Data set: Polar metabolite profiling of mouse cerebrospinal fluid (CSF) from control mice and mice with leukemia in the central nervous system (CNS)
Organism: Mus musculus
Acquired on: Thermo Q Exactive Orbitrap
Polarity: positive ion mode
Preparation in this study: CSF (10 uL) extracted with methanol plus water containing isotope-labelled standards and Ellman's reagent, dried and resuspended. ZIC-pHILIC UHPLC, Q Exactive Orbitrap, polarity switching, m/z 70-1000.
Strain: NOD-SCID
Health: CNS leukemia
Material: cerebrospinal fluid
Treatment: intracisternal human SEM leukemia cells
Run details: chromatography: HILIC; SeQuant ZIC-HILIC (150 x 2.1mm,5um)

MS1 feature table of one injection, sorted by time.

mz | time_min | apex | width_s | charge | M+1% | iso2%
304.102 | 8.68 | 1.6e6 | 46 | - | - | -
187.107 | 8.68 | 1.6e6 | 13 | - | - | -
407.081 | 8.68 | 1.5e6 | 25 | - | - | -
380.118 | 8.68 | 1.4e6 | 27 | - | - | -
278.124 | 8.68 | 1.3e6 | 17 | - | - | -
114.091 | 8.68 | 1.2e6 | 24 | - | - | -
246.060 | 8.68 | 1.2e6 | 19 | - | - | -
306.081 | 8.68 | 1.0e6 | 29 | - | - | -
338.097 | 8.68 | 8.6e5 | 16 | - | - | -
304.065 | 8.68 | 7.3e5 | 19 | - | - | -
347.107 | 8.68 | 7.1e5 | 49 | - | - | -
403.097 | 8.68 | 6.9e5 | 33 | - | - | -
185.044 | 8.68 | 6.7e5 | 29 | - | - | -
305.086 | 8.68 | 6.5e5 | 10 | - | - | -
514.139 | 8.68 | 5.8e5 | 11 | - | - | -
333.092 | 8.68 | 5.7e5 | 16 | - | - | -
434.128 | 8.68 | 5.3e5 | 38 | - | - | -
373.123 | 8.68 | 5.3e5 | 19 | - | - | -
405.112 | 8.68 | 5.3e5 | 11 | - | - | -
357.080 | 8.68 | 5.2e5 | 17 | - | - | -
228.086 | 8.68 | 4.9e5 | 22 | - | - | -
270.060 | 8.68 | 3.8e5 | 17 | - | - | -
304.113 | 8.71 | 2.4e6 | 13 | - | - | -
131.118 | 8.71 | 2.0e6 | 13 | - | - | -
345.079 | 8.71 | 1.4e6 | 14 | - | - | -
203.053 | 8.71 | 1.3e6 | 25 | - | - | -
324.128 | 8.71 | 1.3e6 | 22 | - | - | -
318.081 | 8.71 | 1.3e6 | 19 | - | - | -
328.113 | 8.71 | 1.2e6 | 21 | - | - | -
234.076 | 8.71 | 1.1e6 | 13 | - | - | -
204.050 | 8.71 | 7.9e5 | 19 | - | - | -
403.084 | 8.71 | 7.5e5 | 40 | - | - | -
110.023 | 8.71 | 7.2e5 | 16 | - | - | -
292.065 | 8.71 | 5.2e5 | 30 | - | - | -
401.068 | 8.71 | 4.9e5 | 6 | - | - | -
361.075 | 8.71 | 4.8e5 | 29 | - | - | -
379.134 | 8.71 | 3.8e5 | 19 | - | - | -
218.065 | 8.73 | 2.0e6 | 29 | - | - | -
314.085 | 8.73 | 1.2e6 | 13 | - | - | -
136.060 | 8.73 | 1.1e6 | 10 | - | - | -
342.119 | 8.73 | 9.4e5 | 11 | - | - | -
117.018 | 8.73 | 7.7e5 | 32 | - | - | -
394.133 | 8.73 | 6.7e5 | 54 | - | - | -
263.094 | 8.73 | 5.1e5 | 11 | - | - | -
349.123 | 8.76 | 1.9e6 | 17 | - | - | -
264.071 | 8.76 | 1.4e6 | 36 | - | - | -
207.097 | 8.76 | 1.1e6 | 41 | - | - | -
326.107 | 8.76 | 9.9e5 | 46 | - | - | -
129.018 | 8.76 | 9.7e5 | 10 | - | - | -
176.055 | 8.76 | 8.3e5 | 40 | - | - | -
291.051 | 8.76 | 7.5e5 | 8 | - | - | -
210.061 | 8.76 | 6.6e5 | 10 | - | - | -
245.065 | 8.76 | 6.3e5 | 16 | - | - | -
276.118 | 8.76 | 5.1e5 | 10 | - | - | -
256.081 | 8.78 | 2.2e6 | 46 | - | - | -
132.119 | 8.78 | 1.8e6 | 16 | - | - | -
206.065 | 8.78 | 1.6e6 | 13 | - | - | -
352.104 | 8.78 | 1.4e6 | 11 | - | - | -
317.097 | 8.78 | 1.3e6 | 33 | - | - | -
352.086 | 8.78 | 8.7e5 | 25 | - | - | -
261.071 | 8.78 | 8.3e5 | 25 | - | - | -
197.044 | 8.78 | 7.3e5 | 16 | - | - | -
371.059 | 8.78 | 6.9e5 | 19 | - | - | -
195.061 | 8.78 | 5.7e5 | 11 | - | - | -
210.076 | 8.78 | 4.6e5 | 70 | - | - | -
336.128 | 8.78 | 4.0e5 | 14 | - | - | -
303.069 | 8.78 | 3.6e5 | 8 | - | - | -
164.084 | 8.81 | 2.5e6 | 8 | - | - | -
78.067 | 8.81 | 1.6e6 | 13 | - | - | -
198.097 | 8.81 | 1.2e6 | 30 | - | - | -
503.050 | 8.81 | 1.1e6 | 10 | - | - | -
396.113 | 8.81 | 1.0e6 | 30 | - | - | -
285.046 | 8.81 | 1.0e6 | 11 | - | - | -
340.123 | 8.81 | 8.2e5 | 24 | - | - | -
177.043 | 8.81 | 8.1e5 | 14 | - | - | -
221.084 | 8.81 | 7.3e5 | 36 | - | - | -
228.050 | 8.81 | 6.7e5 | 21 | - | - | -
122.070 | 8.81 | 6.0e5 | 29 | - | - | -
402.102 | 8.81 | 4.5e5 | 35 | - | - | -
501.052 | 8.84 | 2.3e6 | 10 | - | - | -
719.056 | 8.84 | 2.2e6 | 11 | - | - | -
448.049 | 8.84 | 2.1e6 | 11 | - | - | -
497.059 | 8.84 | 2.0e6 | 11 | - | - | -
288.070 | 8.84 | 2.0e6 | 21 | - | - | -
501.155 | 8.84 | 1.8e6 | 10 | - | - | -
336.052 | 8.84 | 1.8e6 | 13 | - | - | -
342.043 | 8.84 | 1.6e6 | 10 | - | - | -
393.049 | 8.84 | 1.2e6 | 13 | - | - | -
347.058 | 8.84 | 1.2e6 | 27 | - | - | -
442.058 | 8.84 | 1.2e6 | 11 | - | - | -
391.052 | 8.84 | 1.1e6 | 11 | - | - | -
124.073 | 8.84 | 1.1e6 | 8 | - | - | -
179.040 | 8.84 | 9.4e5 | 13 | - | - | -
450.047 | 8.84 | 8.3e5 | 14 | - | - | -
495.062 | 8.84 | 8.3e5 | 11 | - | - | -
395.046 | 8.84 | 8.2e5 | 11 | - | - | -
373.074 | 8.84 | 7.8e5 | 14 | - | - | -
151.086 | 8.84 | 7.7e5 | 29 | - | - | -
283.049 | 8.84 | 7.3e5 | 6 | - | - | -
433.094 | 8.84 | 7.2e5 | 32 | - | - | -
